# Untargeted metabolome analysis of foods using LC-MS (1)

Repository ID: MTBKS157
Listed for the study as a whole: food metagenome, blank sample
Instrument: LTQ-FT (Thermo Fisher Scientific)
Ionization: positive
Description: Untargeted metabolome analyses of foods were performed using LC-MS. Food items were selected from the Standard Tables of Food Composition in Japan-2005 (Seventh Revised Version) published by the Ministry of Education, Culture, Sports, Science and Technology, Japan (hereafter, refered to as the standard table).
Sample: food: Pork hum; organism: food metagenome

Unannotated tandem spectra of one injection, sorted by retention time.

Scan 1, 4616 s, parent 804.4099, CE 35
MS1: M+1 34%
558.3557(100)
786.3004(39)
540.4431(15)
588.4557(15)
768.0580(13)
241.2834(11)
668.8094(9)
624.2906(6)
630.5689(5)
602.4748(3)
564.4362(3)
465.9805(3)
350.3855(3)

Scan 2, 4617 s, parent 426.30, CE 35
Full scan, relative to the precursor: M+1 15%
408.2509(100)
385.0533(38)
264.8257(36)
417.1728(33)
294.1247(21)
296.0696(19)
351.0362(16)
355.9732(15)
365.2707(14)
357.2890(13)
404.2097(13)
284.9828(12)
372.3887(12)
246.1208(11)

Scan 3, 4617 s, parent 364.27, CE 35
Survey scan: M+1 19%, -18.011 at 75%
346.2277(100)
325.7076(19)
237.2349(19)
346.9486(14)
318.2650(14)
217.0399(14)
265.8578(13)
308.2455(10)
336.0034(9)
335.2440(9)
152.1072(9)
127.0899(8)
295.0485(7)
311.2341(6)

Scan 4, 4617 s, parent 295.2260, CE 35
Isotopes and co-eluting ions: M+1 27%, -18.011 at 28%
279.1557(100)
239.2927(4)
243.2263(4)
197.1697(3)
183.2349(2)
152.9390(2)
237.0244(2)

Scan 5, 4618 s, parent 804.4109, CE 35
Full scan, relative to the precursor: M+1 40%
786.4694(100)
558.1854(98)
676.2037(44)
540.2972(40)
768.3864(33)
588.4084(27)
624.2052(25)
480.2612(15)
558.8018(14)
641.9743(14)
708.1431(10)
750.0642(10)
729.8688(8)
506.3957(8)

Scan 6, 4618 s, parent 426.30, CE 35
408.2056(100)
407.4658(33)
280.3298(19)
380.2983(19)
137.8214(17)
239.1783(16)
312.0831(16)
279.2968(15)
390.4525(14)
260.7661(13)
146.1759(13)
316.2679(12)
219.1942(12)
288.3520(12)

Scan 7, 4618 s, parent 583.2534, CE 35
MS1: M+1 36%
565.3281(100)
568.3694(91)
402.2371(21)
569.3079(19)
566.3017(17)
548.2639(12)
523.3936(10)
567.4111(5)
539.4405(3)
553.4694(3)
510.3464(3)
555.2974(3)
554.3917(2)
297.2346(2)

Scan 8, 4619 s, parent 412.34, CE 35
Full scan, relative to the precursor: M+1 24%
353.1879(100)
233.2451(50)
394.2097(24)
282.6975(21)
157.0541(21)
268.9810(18)
149.1054(16)
296.8134(15)
152.8555(9)
240.9488(7)
395.2119(6)
331.2533(6)
177.1810(6)
255.2819(6)

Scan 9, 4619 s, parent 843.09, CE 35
824.6514(100)
532.4544(54)
761.1553(51)
335.3267(35)
798.5486(35)
823.4841(34)
422.9609(34)
584.1449(30)
698.8642(26)
825.8937(18)
695.8123(17)
679.3014(15)
756.6275(11)
597.4933(11)

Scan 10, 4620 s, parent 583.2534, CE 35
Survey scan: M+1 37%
568.3011(100)
565.3806(99)
569.3819(18)
566.3913(14)
402.2983(13)
548.2484(10)
523.3934(6)
343.2308(4)
415.1052(3)
553.4066(3)
510.4090(3)
537.1978(3)
297.3311(2)
539.5425(2)

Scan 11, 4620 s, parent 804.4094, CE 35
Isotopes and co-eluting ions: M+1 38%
558.3953(100)
768.3676(71)
786.5132(50)
540.4981(19)
750.5624(18)
606.2761(16)
588.3979(13)
524.9775(11)
480.3605(10)
599.3354(7)
646.4446(6)
462.3984(5)
766.4088(5)
627.5344(4)

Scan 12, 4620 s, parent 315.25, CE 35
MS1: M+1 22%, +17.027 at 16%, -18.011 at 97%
297.1705(100)
279.1912(46)
184.9869(2)

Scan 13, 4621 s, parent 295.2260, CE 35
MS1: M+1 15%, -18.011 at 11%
279.2449(100)
261.0403(5)
239.1673(3)
237.2379(2)
211.0766(2)

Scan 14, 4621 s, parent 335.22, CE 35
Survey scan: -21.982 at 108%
317.2002(100)
195.1102(34)
225.2069(26)
277.2155(25)
262.7478(13)
265.1155(7)
318.3458(6)
285.1926(5)
305.2439(5)
178.9772(5)
90.1254(5)
203.1105(4)
271.0516(3)
291.1041(3)

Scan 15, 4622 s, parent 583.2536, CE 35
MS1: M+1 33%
565.3367(100)
568.3015(98)
569.3456(19)
402.2433(13)
548.2480(10)
566.3782(7)
523.3464(6)
547.3135(3)
524.3279(3)
522.3698(2)
554.4377(2)
510.3214(2)
539.4864(2)
415.3866(2)

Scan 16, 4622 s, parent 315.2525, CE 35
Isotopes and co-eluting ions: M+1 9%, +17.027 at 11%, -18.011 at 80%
297.1645(100)
279.2537(38)

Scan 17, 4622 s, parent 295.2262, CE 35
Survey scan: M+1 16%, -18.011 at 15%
279.2873(100)

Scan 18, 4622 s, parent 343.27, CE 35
325.2424(100)
307.1619(4)
294.0705(2)

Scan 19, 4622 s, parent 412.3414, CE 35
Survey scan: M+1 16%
353.3218(100)
283.1086(64)
250.9346(55)
255.2066(52)
339.1113(36)
297.2873(30)
227.1669(28)
367.2009(19)
327.0385(18)
233.0022(15)
269.0357(14)
149.0891(12)
195.2276(11)
212.8191(10)

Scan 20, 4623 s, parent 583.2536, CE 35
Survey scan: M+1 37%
568.3146(100)
565.3261(82)
566.3292(48)
569.3533(37)
402.2593(15)
548.3740(8)
549.2891(7)
403.3759(7)
523.4370(7)
570.3781(4)
524.4222(3)
510.3968(2)
539.4676(2)
553.3853(2)

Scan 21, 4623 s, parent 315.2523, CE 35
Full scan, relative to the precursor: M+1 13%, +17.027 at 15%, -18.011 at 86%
297.1414(100)
279.1610(38)
185.1400(6)

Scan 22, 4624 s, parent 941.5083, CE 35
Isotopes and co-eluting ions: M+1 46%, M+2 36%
923.8264(100)
671.2716(54)
905.2657(45)
866.4214(22)
921.6943(19)

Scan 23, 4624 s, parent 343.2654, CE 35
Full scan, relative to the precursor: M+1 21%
325.2944(100)

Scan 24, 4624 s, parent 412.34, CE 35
352.9951(100)
251.2097(32)
233.1887(21)
338.0866(20)
269.1228(16)
366.0963(15)
255.3187(15)
176.9388(14)
391.0969(12)
352.0943(11)
149.0837(10)
297.2379(10)
370.3395(8)
199.2560(8)

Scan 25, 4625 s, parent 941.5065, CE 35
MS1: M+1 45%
611.3020(100)
875.9092(42)
784.5028(33)
302.8680(25)

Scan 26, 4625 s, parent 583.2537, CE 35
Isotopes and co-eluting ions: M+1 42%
565.3548(100)
568.3066(90)
566.3527(60)
569.3497(39)
402.2290(17)
523.3954(9)
549.3732(7)
548.3726(6)
567.4151(6)
524.4785(5)
403.3012(5)
570.3694(4)
352.3994(4)
555.3288(3)

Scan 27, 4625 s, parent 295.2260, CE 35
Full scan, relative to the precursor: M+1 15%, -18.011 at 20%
277.2279(100)
170.9684(9)
259.1279(6)
211.0977(4)
241.2933(3)

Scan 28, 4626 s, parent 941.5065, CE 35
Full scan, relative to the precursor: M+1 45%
906.1890(100)
867.3736(55)
844.3650(52)
592.5732(35)
419.4692(32)
368.8148(27)
887.2734(20)
722.5014(12)
800.5558(7)
414.4606(7)

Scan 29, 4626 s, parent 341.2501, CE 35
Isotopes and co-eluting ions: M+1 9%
325.3235(100)
307.2937(5)

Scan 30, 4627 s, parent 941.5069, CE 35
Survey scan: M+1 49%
895.3317(100)
826.0364(28)
645.9310(19)
923.4786(13)
